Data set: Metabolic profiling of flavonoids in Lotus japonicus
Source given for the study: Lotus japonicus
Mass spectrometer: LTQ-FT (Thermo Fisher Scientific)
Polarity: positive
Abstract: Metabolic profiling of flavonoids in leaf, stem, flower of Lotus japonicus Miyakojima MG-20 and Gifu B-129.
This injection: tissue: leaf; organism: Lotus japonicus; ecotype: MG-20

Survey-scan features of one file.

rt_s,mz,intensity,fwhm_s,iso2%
2859,229.1410,8.5e3,63,-
2859,375.2258,7.2e3,52,-
2859,203.0954,7.0e3,93,-
2859,559.3533,7.0e3,48,-
2859,270.1403,6.3e3,141,-
2859,281.4239,3.5e3,26,-
2863,1187.2389,2.2e4,22,-
2863,1147.7587,1.8e4,632,-
2863,405.2036,1.2e4,577,-
2863,367.2292,7.8e3,56,-
2866,1141.6795,2.1e4,30,-
2866,1284.0524,2.1e4,26,-
2866,1342.0609,1.9e4,37,-
2866,1401.1000,1.9e4,37,-
2866,1233.5657,1.2e4,15,-
2866,267.2358,7.3e3,41,-
2870,1344.3100,2.2e4,33,-
2870,1286.6743,1.1e4,22,-
2870,270.1391,6.0e3,286,-
2874,1340.0506,2.3e4,18,-
2874,1284.5536,2.1e4,15,-
2874,665.2830,1.4e4,45,-
2874,1234.1280,1.1e4,45,-
2874,1123.7976,8.7e3,78,-
2877,1185.7792,2.1e4,100,-
2877,1286.3925,1.5e4,33,-
2877,1340.5335,1.5e4,56,-
2877,1232.7283,1.4e4,30,-
2877,1102.6270,1.1e4,41,-
2877,381.0359,1.0e4,197,-
2877,609.2585,7.4e3,182,-
2881,1185.3942,1.2e4,33,-
2881,367.5724,5.4e3,33,-
2881,1123.5717,5.1e3,30,-
2885,1148.7635,9.5e3,44,-
2885,986.4088,7.4e3,18,-
2888,1101.6273,1.3e4,85,-
2888,224.7345,4.9e3,52,-
2892,1233.2946,1.7e4,33,-
2892,1185.7018,1.5e4,37,-
2896,367.2381,7.1e3,178,-
2900,611.2743,5.0e3,29,-
2900,540.6028,4.2e3,26,-
2903,1340.0997,2.0e4,29,-
2903,294.2641,1.8e4,85,-
2903,224.1857,1.0e4,52,-
2903,1286.5935,8.7e3,37,-
2903,559.3684,8.0e3,18,-
2903,281.1733,6.0e3,163,-
2907,610.2623,4.1e3,29,-
2911,821.4070,1.8e4,156,-
2911,1400.8275,1.2e4,40,-
2911,229.1412,1.1e4,41,-
2911,578.3115,1.0e4,18,-
2911,375.2343,8.2e3,52,-
2911,281.1674,5.9e3,152,-
2911,224.7349,5.5e3,104,-
2911,609.3183,4.4e3,26,-
2914,1284.0915,1.2e4,15,-
2914,250.2093,1.2e4,63,-
2918,1342.5276,1.7e4,41,-
2918,203.0955,6.7e3,115,-
2918,1123.5526,6.1e3,63,-
2918,249.2022,4.0e3,41,-
2922,374.8917,1.7e4,137,-
2922,405.7103,8.3e3,245,-
2925,1123.7819,7.4e3,100,-
2925,374.5496,6.0e3,52,-
2925,224.9356,5.9e3,78,-
2925,1120.6890,5.2e3,48,-
2929,267.2360,9.0e3,86,-
2929,378.0453,4.8e3,45,-
2929,224.7384,4.5e3,48,-
2933,1340.4863,1.2e4,15,-
2933,272.1914,1.1e4,52,-
2933,380.0277,1.1e4,242,-
2933,281.1727,6.4e3,37,-
2933,236.1836,5.9e3,19,-
2937,1185.7794,2.0e4,15,-
2937,1284.1356,1.0e4,26,-
2937,433.1070,1.0e4,26,-
2937,551.3438,8.6e3,78,-
2937,609.2582,7.5e3,26,-
2937,207.1590,7.1e3,56,-
2937,382.0296,6.2e3,89,-
2940,364.6441,2.1e4,15,-
2940,690.3342,2.0e4,15,-
2940,734.2984,2.0e4,19,-
2940,408.2382,1.3e4,26,-
2940,988.4253,1.3e4,15,-
2940,1148.7657,1.2e4,15,-
2940,391.2846,1.0e4,26,-
2940,356.1545,8.3e3,15,-
2940,810.3770,5.7e3,126,-
2944,1185.5108,1.7e4,37,-
2944,356.1585,1.4e4,15,-
2944,1123.4320,4.7e3,22,-
2948,543.1479,2.0e4,30,-
2948,270.1373,4.9e3,63,-
2951,1232.8523,2.2e4,30,-
